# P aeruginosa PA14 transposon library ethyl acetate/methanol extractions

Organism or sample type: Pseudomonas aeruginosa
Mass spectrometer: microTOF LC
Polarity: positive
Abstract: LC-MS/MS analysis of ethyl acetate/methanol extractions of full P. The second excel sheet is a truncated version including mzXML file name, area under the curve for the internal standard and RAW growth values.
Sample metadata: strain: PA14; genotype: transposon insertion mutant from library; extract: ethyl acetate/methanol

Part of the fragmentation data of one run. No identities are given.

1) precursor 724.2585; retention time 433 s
86.0945	5
164.9170	7
223.0612	6
271.0757	6
286.1828	18
290.2081	6
315.0750	6
319.1499	6
334.2415	6
385.2438	18
399.0849	6
415.0905	11
417.1088	6
477.0548	6
579.5280	8
613.1350	6
627.1827	9
667.2028	9
669.1943	9
670.0472	8
670.1898	7
683.2371	100
684.2353	39
685.2283	47
685.4404	18
686.2263	21
686.4464	8
716.8226	8

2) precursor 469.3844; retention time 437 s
116.0510	8
128.1400	6
132.0438	6
172.0549	5
172.1083	16
216.0997	9
217.9589	7
243.1621	6
286.0203	6
287.0345	7
369.2814	7
466.2424	8
467.3602	15
469.3852	100

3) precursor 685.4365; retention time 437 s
129.1014	8
138.0206	6
174.1276	7
270.2026	7
271.1904	5
286.1713	6
287.1857	6
335.0802	7
347.1228	7
402.2370	5
403.9775	6
415.4212	5
496.3884	5
552.3265	5
608.3919	5
609.3828	5
643.3047	5
683.4664	5
685.4385	100

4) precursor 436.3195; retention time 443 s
236.0000	7
247.0043	5
355.3061	4
379.2332	5
380.2641	12
383.3654	4
420.3474	3
421.2817	4
433.3582	4
436.3181	100

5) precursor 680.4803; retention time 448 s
288.1895	7
327.0772	5
364.1648	7
383.1366	12
384.1573	8
439.2018	71
440.2011	8
495.2565	100
496.2620	36
498.2618	6
550.6946	8
551.3242	69
552.3287	35
606.3148	9
607.3897	71
608.3945	29
609.4003	9
663.4584	26
664.4404	9
665.4393	5
677.4211	8

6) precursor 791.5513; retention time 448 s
122.0686	6
123.0990	10
129.1018	100
130.1020	9
130.1593	90
131.1656	6
133.0777	7
136.1169	6
199.1655	11
231.9908	6
441.2055	7
498.2618	9
503.5258	6
608.4308	7
609.3937	7
686.4445	10
718.9855	5

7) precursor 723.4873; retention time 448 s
383.1319	2
384.1391	1
439.1943	7
495.2585	12
496.2656	4
497.2841	2
551.3290	9
552.3267	5
575.6060	1
607.3840	7
608.3795	3
660.0662	1
663.4527	3
664.4568	5
685.4331	100
686.4286	16
703.4363	1

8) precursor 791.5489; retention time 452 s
122.0946	9
127.0672	7
129.1015	100
130.1037	16
130.1592	66
260.1576	7
276.1677	10
367.2510	7
496.2609	13
551.3116	11
607.3864	5
685.4393	5
686.4229	5

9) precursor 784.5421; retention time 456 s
122.0977	100
123.0984	40
124.0847	9
189.1233	4
284.1593	3
342.2483	4
383.1412	4
439.2033	5
440.2058	3
467.8279	3
495.2654	7
551.3256	12
607.3760	4
663.4401	5

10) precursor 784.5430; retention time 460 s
122.0972	100
123.1009	11
124.0896	25
129.1015	5
214.1273	3
276.1359	5
495.2792	7
496.2770	2
551.3417	9
552.3726	3
591.3449	3
597.0472	3
607.3698	2
608.3820	3
685.4512	5

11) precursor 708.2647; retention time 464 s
237.0983	4
299.0270	4
317.0404	17
333.0578	5
334.0630	5
361.0509	6
383.0869	8
385.0759	7
415.0985	3
417.1297	6
432.1256	3
433.1239	6
434.1126	4
461.0655	7
464.0719	5
495.2769	5
595.1432	4
611.1729	4
637.1923	3
651.2065	11
652.2087	13
653.2135	5
667.2404	100
668.2427	21
669.2346	41
670.2400	13
685.2500	6
686.2676	4

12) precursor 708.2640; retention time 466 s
90.9756	3
255.1038	4
299.0235	7
317.0333	6
333.0537	5
335.0698	3
383.0837	5
399.0704	4
415.1116	3
417.1248	3
433.1249	6
435.1170	3
436.1090	3
463.0525	4
477.1635	3
553.3945	3
597.1346	3
607.3806	3
611.1688	3
651.2015	14
652.2094	4
653.2115	6
667.2388	100
668.2385	27
669.2325	39
670.2326	20
671.2159	9
685.2440	7

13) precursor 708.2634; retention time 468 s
173.1336	10
193.0436	6
260.1677	6
317.0388	6
333.0531	11
335.0453	8
383.0775	9
399.0814	6
415.1016	7
417.1064	12
421.1048	6
433.1228	17
434.0985	6
445.0494	6
463.0580	6
551.3262	9
595.1415	8
607.3860	12
651.1962	33
652.2037	9
653.2015	11
667.2403	100
667.7233	6
668.2405	34
669.2325	54
670.2340	12
685.2468	12
686.2647	6

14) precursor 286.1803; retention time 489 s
131.0423	3
146.0607	10
149.1388	4
158.0589	5
159.0677	11
160.0726	4
170.0691	6
174.0552	12
175.0624	53
186.0537	51
187.0541	5
188.0751	7
189.0702	6
198.1110	4
200.0669	11
201.0783	4
202.0825	4
243.7987	4
268.1863	4
269.1684	5
284.3304	4
286.1796	100

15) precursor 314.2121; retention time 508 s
146.0561	31
172.1140	36
174.0511	26
175.0625	71
176.0636	49
183.0702	24
188.0802	46
189.0693	24
197.0843	26
198.0878	28
201.0759	78
219.1735	30
231.1181	35
265.2805	29
273.1134	24
312.2076	100
